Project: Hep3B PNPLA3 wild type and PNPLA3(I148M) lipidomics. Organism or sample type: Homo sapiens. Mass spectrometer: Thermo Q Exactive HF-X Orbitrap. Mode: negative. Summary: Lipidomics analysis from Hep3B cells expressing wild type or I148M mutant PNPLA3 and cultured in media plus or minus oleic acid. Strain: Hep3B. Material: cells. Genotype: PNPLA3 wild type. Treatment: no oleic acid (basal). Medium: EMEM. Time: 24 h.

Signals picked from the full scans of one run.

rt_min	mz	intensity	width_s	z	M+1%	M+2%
20.13	410.9514	4.5e4	28	-	-	-
20.13	352.9879	4.4e4	15	-	-	-
20.15	249.0296	1.9e5	6	-	-	-
20.15	536.8838	1.6e5	18	-	-	-
20.15	402.9844	1.3e5	6	-	-	-
20.15	250.1087	1.1e5	4	-	-	-
20.15	247.8193	1.0e5	4	-	-	-
20.15	239.0922	7.1e4	97	-	-	-
20.15	457.0777	5.2e4	5	-	-	-
20.15	503.8809	3.7e4	3	-	-	-
20.16	378.9183	3.5e5	6	-	-	-
20.16	248.9449	2.9e5	35	-	-	-
20.16	248.9481	2.1e5	7	-	-	-
20.16	400.9090	1.8e5	5	-	-	-
20.16	348.9539	9.3e4	8	-	-	-
20.16	214.4087	9.1e4	23	-	-	-
20.16	248.9359	7.6e4	15	-	-	-
20.16	308.9158	5.7e4	6	-	-	-
20.16	298.9570	4.8e4	5	-	-	-
20.16	392.9560	3.9e4	4	-	-	-
20.18	248.8884	2.6e5	7	-	-	-
20.18	362.9409	1.7e5	13	1	17	-
20.18	248.9842	9.4e4	9	-	-	-
20.18	248.9930	8.0e4	9	-	-	-
20.18	266.9323	6.9e4	14	-	-	-
20.18	330.9933	5.3e4	8	-	-	-
20.18	271.2281	4.8e4	102	-	-	-
20.18	951.7654	3.9e4	8	-	-	-
20.19	288.9364	5.7e4	13	-	-	-
20.19	925.7505	5.3e4	6	-	-	-
20.19	356.1438	4.1e4	7	-	-	-
20.19	224.9988	4.1e4	41	-	-	-
20.21	225.0070	6.9e4	8	-	-	-
20.21	211.0971	6.4e4	19	-	-	-
20.21	215.0046	6.3e4	13	-	-	-
20.21	228.9634	5.6e4	13	-	-	-
20.21	903.7570	3.8e4	8	-	-	-
20.22	226.9656	2.6e5	13	-	-	-
20.22	336.9414	1.0e5	12	-	-	-
20.22	865.7055	5.0e4	4	-	-	-
20.22	285.9086	4.1e4	19	-	-	-
20.22	299.0261	4.1e4	10	-	-	-
20.24	404.9291	9.2e4	14	-	-	-
20.24	207.0883	5.9e4	15	-	-	-
20.24	210.9685	4.3e4	14	-	-	-
20.25	823.7037	8.2e4	5	-	-	-
20.25	927.7657	8.0e4	5	1	87	-
20.27	429.1505	5.6e4	11	-	-	-
20.27	315.2538	4.4e4	46	-	-	-
20.27	268.9542	4.0e4	26	-	-	-
20.28	901.7501	1.8e5	9	1	64	-
20.28	357.0112	6.5e4	8	-	-	-
20.28	241.9959	3.9e4	8	-	-	-
20.30	440.8891	4.0e4	10	-	-	-
20.31	248.8916	1.5e5	15	-	-	-
20.31	238.9315	1.5e5	25	-	-	-
20.31	303.9135	4.6e4	12	-	-	-
20.31	232.9143	4.0e4	4	-	-	-
20.31	431.0297	3.8e4	20	-	-	-
20.33	249.0323	2.5e5	7	-	-	-
20.33	204.9699	2.0e5	8	-	-	-
20.33	286.0267	2.0e5	25	-	-	-
20.33	332.9218	1.5e5	26	-	-	-
20.33	248.9405	1.1e5	31	-	-	-
20.33	227.9814	7.9e4	37	-	-	-
20.33	430.9284	6.2e4	24	-	-	-
20.33	231.9852	5.7e4	21	-	-	-
20.33	297.0589	5.0e4	23	-	-	-
20.33	240.9284	4.8e4	7	-	-	-
20.33	394.8921	4.7e4	9	-	-	-
20.33	239.1288	4.4e4	27	-	-	-
20.34	400.9091	1.7e5	24	-	-	-
20.34	607.6036	1.5e5	98	1	47	-
20.34	333.9378	9.7e4	21	-	-	-
20.34	612.5638	7.9e4	22	-	-	-
20.34	401.9252	7.1e4	21	-	-	-
20.34	367.9605	5.7e4	21	-	-	-
20.34	265.9506	5.7e4	6	-	-	-
20.34	300.9019	4.4e4	21	-	-	-
20.34	324.9684	3.9e4	9	-	-	-
20.36	248.8849	1.7e5	11	-	-	-
20.36	471.4036	7.0e4	11	-	-	-
20.36	410.9514	5.5e4	19	-	-	-
20.36	352.9877	5.5e4	19	-	-	-
20.36	472.9168	4.8e4	25	-	-	-
20.36	462.8795	4.2e4	19	-	-	-
20.36	930.8486	4.0e4	5	-	-	-
20.37	621.6191	1.5e5	110	1	57	-
20.37	407.1686	7.4e4	12	-	-	-
20.39	611.5617	1.5e5	25	-	-	-
20.39	556.5014	1.2e5	26	-	-	-
20.39	1432.0247	9.4e4	14	1	99	34
20.39	510.8813	8.3e4	19	-	-	-
20.39	604.8715	7.6e4	18	-	-	-
20.39	763.6041	5.1e4	17	-	-	-
20.39	285.0315	5.0e4	21	-	-	-
20.39	488.8932	4.3e4	20	-	-	-
20.40	513.4513	8.4e4	23	1	47	-
20.40	1407.0136	8.1e4	13	1	57	-
20.40	667.6241	6.9e4	14	-	-	-
20.40	578.8684	6.0e4	19	-	-	-
20.40	443.0617	5.7e4	18	-	-	-
20.40	859.5882	5.0e4	17	1	69	-
20.40	572.9240	4.9e4	20	-	-	-
20.40	288.1398	4.5e4	12	-	-	-
20.40	597.5457	4.3e4	5	-	-	-
20.40	724.8727	3.9e4	4	-	-	-
20.40	542.4857	3.8e4	22	-	-	-
20.42	503.9357	4.1e4	18	-	-	-
20.43	504.9363	3.2e5	20	-	-	-
20.43	521.9129	2.4e5	21	-	-	-
20.43	656.8851	1.8e5	19	-	-	-
20.43	274.9766	1.8e5	21	-	-	-
20.43	249.0292	1.6e5	4	-	-	-
20.43	538.9594	1.1e5	21	-	-	-
20.43	639.5929	1.1e5	23	-	-	-
20.43	737.5808	7.0e4	18	-	-	-
20.43	695.6550	6.6e4	16	1	47	-
20.43	457.0775	4.7e4	18	-	-	-
20.43	420.9050	4.5e4	28	-	-	-
20.43	482.3353	4.1e4	13	-	-	-
20.43	364.8788	4.1e4	16	-	-	-
20.43	794.6322	4.1e4	7	-	-	-
20.45	582.8802	8.5e4	21	-	-	-
20.45	748.6188	4.8e4	23	-	-	-
20.45	532.9423	4.0e4	21	-	-	-
20.46	402.9845	1.7e5	23	-	-	-
20.46	435.8938	5.7e4	26	-	-	-
20.46	473.2823	4.6e4	21	-	-	-
20.46	369.3373	4.1e4	33	-	-	-
20.48	446.9056	2.2e5	23	-	-	-
20.48	306.9189	2.0e5	24	-	-	-
20.48	470.9720	1.3e5	21	-	-	-
20.48	308.9160	7.1e4	23	-	-	-
20.48	376.9036	6.4e4	21	-	-	-
20.48	672.8594	5.0e4	16	-	-	-
20.48	372.9015	3.9e4	35	-	-	-
20.49	385.9386	2.7e5	21	-	-	-
20.49	334.9971	1.8e5	26	-	-	-
20.49	248.9691	1.1e5	39	-	-	-
20.49	214.4056	7.9e4	6	-	-	-
20.49	464.9548	6.1e4	15	-	-	-
20.49	436.8768	5.0e4	21	-	-	-
20.49	396.9674	4.6e4	19	-	-	-
20.49	668.6266	4.5e4	26	-	-	-
20.49	530.8670	4.1e4	9	-	-	-
20.51	514.8929	1.5e5	21	-	-	-
20.51	374.9065	1.5e5	21	-	-	-
20.51	436.9493	1.0e5	22	-	-	-
20.51	248.9883	7.9e4	9	-	-	-
20.51	248.9273	7.1e4	36	-	-	-
20.51	541.4828	7.0e4	28	-	-	-
20.51	522.9144	6.8e4	21	-	-	-
20.51	556.8803	6.1e4	20	-	-	-
20.51	757.6464	3.9e4	23	-	-	-
20.52	469.9129	5.7e4	11	-	-	-
20.52	719.5859	4.8e4	19	-	-	-
20.52	390.8807	4.3e4	21	-	-	-
20.52	566.9027	3.9e4	16	-	-	-
20.54	588.8976	1.6e5	21	-	-	-
20.54	735.5815	1.5e5	21	1	58	-
20.54	468.8964	1.4e5	21	-	-	-
20.54	713.6201	7.5e4	12	-	-	-
20.54	715.6129	7.0e4	20	-	-	-
20.54	248.9361	6.0e4	9	-	-	-
20.54	486.4227	4.2e4	19	-	-	-
20.55	762.6015	1.1e5	18	-	-	-
20.55	674.9344	6.2e4	11	-	-	-
20.55	646.8561	5.2e4	16	-	-	-
20.55	724.8716	5.0e4	6	-	-	-
20.57	813.5976	2.1e5	19	1	52	-
20.57	635.6347	1.2e5	95	-	-	-
20.57	609.5580	8.6e4	21	-	-	-
20.57	273.9804	4.4e4	20	-	-	-
20.57	1007.8969	3.7e4	5	-	-	-
20.58	797.6026	9.8e4	8	1	55	-
20.58	793.6287	7.5e4	8	-	-	-
20.60	248.8865	1.7e5	8	-	-	-
20.60	442.8938	1.1e5	21	-	-	-
20.60	500.4385	8.6e4	22	-	-	-
20.60	956.8642	8.6e4	7	1	64	-
20.60	930.8486	8.5e4	12	1	63	-
20.60	386.9396	7.3e4	23	-	-	-
20.60	249.0372	6.2e4	7	-	-	-
20.60	606.9471	6.1e4	20	-	-	-
20.60	624.8682	6.1e4	18	-	-	-
20.60	714.6237	4.4e4	18	-	-	-
20.60	605.8878	4.0e4	7	-	-	-
20.61	536.8838	1.9e5	21	-	-	-
20.61	296.8923	5.8e4	21	-	-	-
20.61	241.9958	4.1e4	8	-	-	-
20.61	540.9047	4.1e4	19	-	-	-
20.63	932.8636	9.6e4	4	-	-	-
20.63	958.8780	7.8e4	4	-	-	-
20.63	248.9316	7.3e4	5	-	-	-
20.63	248.9841	6.9e4	4	-	-	-
20.63	368.8892	5.3e4	4	-	-	-
20.63	322.8930	3.8e4	20	-	-	-
20.64	249.0299	1.7e5	8	-	-	-
20.64	248.9797	1.1e5	35	-	-	-
20.64	214.4043	5.8e4	7	-	-	-
20.64	636.6380	5.6e4	50	-	-	-
20.64	645.1504	4.8e4	39	-	-	-
20.64	328.9803	4.3e4	27	-	-	-
20.66	288.9362	4.2e4	13	-	-	-
20.66	904.8295	4.2e4	5	1	77	-
20.67	953.7825	6.4e4	5	-	-	-
20.68	929.7818	2.5e5	5	1	62	21
20.68	299.0261	4.4e4	9	-	-	-
20.68	927.7660	4.4e4	4	-	-	-
20.70	893.7377	4.9e4	5	1	85	49
20.72	242.1760	6.4e4	15	-	-	-
20.72	268.9543	4.4e4	11	-	-	-
20.72	215.1284	4.4e4	15	-	-	-
20.73	225.0072	1.1e5	9	-	-	-
20.73	404.9290	1.1e5	13	-	-	-
20.75	336.9415	9.9e4	12	-	-	-
20.75	867.7214	5.1e4	4	1	63	59
20.75	217.0001	4.1e4	7	-	-	-
20.75	257.0517	3.9e4	8	-	-	-
20.76	215.0045	7.3e4	9	-	-	-
20.76	294.1792	5.7e4	85	-	-	-
20.79	248.8926	9.2e4	5	-	-	-
20.79	429.1505	6.0e4	12	-	-	-
20.79	248.7130	4.4e4	5	-	-	-
20.81	356.1441	4.2e4	14	-	-	-
20.81	297.1621	3.7e4	23	-	-	-
20.82	378.9183	3.2e5	16	-	-	-
20.82	334.9972	2.0e5	16	-	-	-
20.82	204.9700	1.9e5	14	-	-	-
20.82	317.9512	7.2e4	29	-	-	-
20.82	265.9507	5.5e4	13	-	-	-
20.82	569.5143	5.5e4	23	-	-	-
20.82	396.9676	5.1e4	27	-	-	-
20.82	804.9216	4.5e4	7	-	-	-
20.82	436.8771	4.3e4	15	-	-	-
20.82	506.9817	4.2e4	18	-	-	-
20.82	571.4766	3.8e4	10	-	-	-
20.82	394.8916	3.8e4	16	-	-	-
20.84	332.9219	1.4e5	15	-	-	-
20.84	214.4073	9.4e4	11	-	-	-
20.84	376.9036	5.8e4	16	-	-	-
20.84	430.9281	5.3e4	23	-	-	-
20.84	324.9685	4.0e4	13	-	-	-
20.85	400.9092	1.6e5	16	-	-	-
20.85	611.5620	1.5e5	25	-	-	-
20.85	359.0708	8.8e4	7	-	-	-
20.87	436.9493	9.8e4	23	-	-	-
20.87	457.0779	4.5e4	17	-	-	-
20.87	504.8650	4.1e4	20	-	-	-
20.87	540.9052	3.9e4	17	-	-	-
20.88	386.9396	7.6e4	15	-	-	-
20.88	486.9459	4.7e4	12	-	-	-
20.88	526.8550	4.0e4	18	-	-	-
20.90	446.9057	2.1e5	14	-	-	-
20.90	470.9721	1.4e5	21	1	21	-
20.90	401.9253	7.9e4	19	-	-	-
20.90	761.6045	5.4e4	25	-	-	-
20.90	280.8983	4.4e4	13	-	-	-
20.90	498.9167	4.1e4	17	-	-	-
20.91	588.8978	2.0e5	19	-	-	-
20.91	374.9066	1.5e5	21	-	-	-
20.91	510.8813	9.9e4	20	-	-	-
20.91	556.8805	6.2e4	15	-	-	-
20.91	295.2277	5.4e4	46	-	-	-
20.91	392.9560	4.7e4	19	-	-	-
20.91	932.8658	4.7e4	4	-	-	-
20.91	624.8679	4.5e4	16	-	-	-
20.91	933.8689	4.5e4	8	-	-	-
20.93	528.4699	1.4e5	25	1	17	-
20.93	514.8931	1.2e5	21	-	-	-
20.93	248.9888	7.0e4	21	-	-	-
20.93	469.9129	6.4e4	13	-	-	-
20.93	296.8921	5.6e4	21	-	-	-
20.93	597.5459	5.1e4	29	-	-	-
20.93	443.0620	4.7e4	16	-	-	-
20.93	472.9169	4.6e4	34	-	-	-
20.93	587.4714	4.4e4	21	-	-	-
20.93	650.8686	4.4e4	16	-	-	-
20.93	352.9880	4.2e4	21	-	-	-
20.93	773.6426	3.9e4	17	-	-	-
20.93	512.8787	3.9e4	15	-	-	-
20.94	485.4198	8.3e4	30	-	-	-
20.94	473.2824	4.6e4	22	-	-	-
20.96	504.9365	3.4e5	20	1	11	-
20.96	536.8839	2.2e5	21	-	-	-
20.96	333.9379	8.9e4	15	-	-	-
20.96	348.9539	7.9e4	17	-	-	-
20.96	640.5952	6.3e4	24	-	-	-
20.96	407.1687	6.0e4	57	-	-	-
20.96	640.9113	5.7e4	13	-	-	-
20.96	532.9426	4.9e4	13	-	-	-
20.96	464.9549	4.7e4	22	-	-	-
20.96	300.9020	4.2e4	14	-	-	-
20.96	248.7122	3.9e4	7	-	-	-
20.96	206.9421	3.8e4	25	-	-	-
20.97	583.5305	2.3e5	23	-	-	-
20.97	274.9766	2.0e5	21	-	-	-
20.97	248.9842	7.7e4	4	-	-	-
20.97	367.9606	6.5e4	20	-	-	-
20.97	214.4100	6.4e4	14	-	-	-
20.97	460.9433	5.4e4	14	-	-	-
20.97	240.9286	5.2e4	7	-	-	-
20.97	297.0590	4.5e4	28	-	-	-
20.97	625.5767	4.3e4	17	-	-	-
20.98	499.4355	2.6e5	26	1	39	-
20.98	538.9597	1.5e5	20	-	-	-
20.98	468.8964	1.3e5	15	-	-	-
20.98	649.6504	1.2e5	97	-	-	-
20.98	606.9473	8.3e4	19	-	-	-
20.98	667.6241	7.9e4	22	-	-	-
20.98	612.5640	7.3e4	20	-	-	-
20.98	604.8719	7.2e4	19	-	-	-
20.98	724.8730	5.6e4	16	-	-	-
20.98	674.9347	5.0e4	19	-	-	-
20.98	275.0765	4.6e4	26	-	-	-
20.98	554.9335	4.4e4	6	-	-	-
20.98	688.9574	4.1e4	27	-	-	-
21.00	656.8854	2.0e5	20	-	-	-
21.00	248.8921	1.5e5	6	-	-	-
21.00	442.8940	1.5e5	14	-	-	-
21.00	639.5932	1.0e5	25	-	-	-
21.00	582.8806	7.3e4	20	-	-	-
21.00	578.8691	6.6e4	19	-	-	-
21.00	572.9245	6.6e4	18	-	-	-
21.00	664.6698	5.5e4	70	-	-	-
21.00	273.9805	5.4e4	19	-	-	-
21.01	958.8808	1.4e5	5	1	82	-
21.01	410.9513	5.5e4	15	-	-	-
21.01	444.8912	4.2e4	13	-	-	-
21.01	792.8598	3.7e4	7	-	-	-
21.03	556.5014	1.2e5	26	-	-	-
21.05	813.5979	3.4e5	11	1	55	13
21.05	859.5879	9.4e4	6	1	48	-
21.05	249.0283	9.0e4	5	-	-	-
21.05	715.6134	7.4e4	18	1	47	40
21.05	777.6336	4.1e4	6	-	-	-
21.05	769.5713	3.8e4	5	-	-	-
21.06	735.5819	2.0e5	18	1	44	39
21.06	797.6027	1.9e5	7	1	58	-
21.06	793.6290	1.2e5	8	1	45	-
21.06	581.5278	7.7e4	20	1	51	-
21.06	719.5864	7.0e4	18	1	52	-
21.06	241.9960	4.5e4	8	-	-	-
21.06	513.4329	3.7e4	28	-	-	-
21.07	762.6013	1.1e5	16	1	46	-
21.07	695.6554	6.2e4	25	-	-	-
21.07	672.8597	4.5e4	17	-	-	-
21.07	581.1380	4.1e4	15	-	-	-
21.09	646.8565	5.2e4	15	-	-	-
21.10	584.5331	8.7e4	25	-	-	-
21.10	650.6542	5.9e4	44	-	-	-
21.10	668.6267	5.1e4	6	-	-	-
21.10	285.0316	4.8e4	26	-	-	-
21.12	385.9388	2.6e5	23	-	-	-
21.12	932.8653	1.6e5	5	1	60	-
21.12	369.9649	5.2e4	4	-	-	-
21.12	368.8894	4.6e4	9	-	-	-
21.12	249.9709	3.9e4	28	-	-	-
21.12	330.0361	3.7e4	21	-	-	-
21.12	439.8882	3.7e4	9	-	-	-
21.13	300.9749	2.1e5	188	-	-	-
21.13	214.4067	9.7e4	4	-	-	-
21.13	960.8962	7.0e4	4	1	75	-
21.15	248.8846	1.7e5	5	-	-	-
21.15	248.9316	8.3e4	13	-	-	-
21.15	373.0497	5.1e4	20	-	-	-
21.15	328.9804	3.8e4	17	-	-	-
21.16	387.1023	4.3e4	15	-	-	-
21.16	269.2122	3.8e4	185	-	-	-
21.18	931.7979	2.3e5	5	1	69	23
21.18	429.1505	6.4e4	10	-	-	-
21.19	226.9657	1.9e5	12	1	15	18
21.19	249.0369	8.0e4	13	-	-	-
21.19	895.7526	3.7e4	5	-	-	-
21.21	225.0072	7.2e4	7	-	-	-
21.21	251.0922	4.2e4	12	-	-	-
21.22	404.9290	7.2e4	12	-	-	-
21.24	879.7660	2.8e5	4	1	52	-
21.24	267.0099	1.8e5	15	-	-	-
21.25	248.9928	7.9e4	27	-	-	-
21.25	336.9414	7.3e4	10	-	-	-
21.25	266.9323	6.3e4	13	-	-	-
21.25	371.9010	4.3e4	13	-	-	-
21.27	248.8878	1.9e5	24	-	-	-
21.27	359.0708	8.1e4	14	-	-	-
21.27	248.9358	7.8e4	13	-	-	-
21.28	378.9183	2.9e5	14	-	-	-
21.28	400.9092	1.5e5	8	-	-	-
21.28	308.9160	6.7e4	7	-	-	-
21.28	376.9035	5.8e4	9	-	-	-
21.28	453.9259	5.0e4	11	-	-	-
21.28	460.1185	3.8e4	34	-	-	-
21.30	468.8964	1.4e5	9	-	-	-
21.30	333.9378	8.8e4	9	-	-	-
21.30	401.9251	8.1e4	8	-	-	-
21.30	214.4079	7.7e4	32	-	-	-
21.30	218.8776	5.6e4	17	-	-	-
21.30	624.8681	5.4e4	23	-	-	-
21.30	460.9433	4.7e4	5	-	-	-
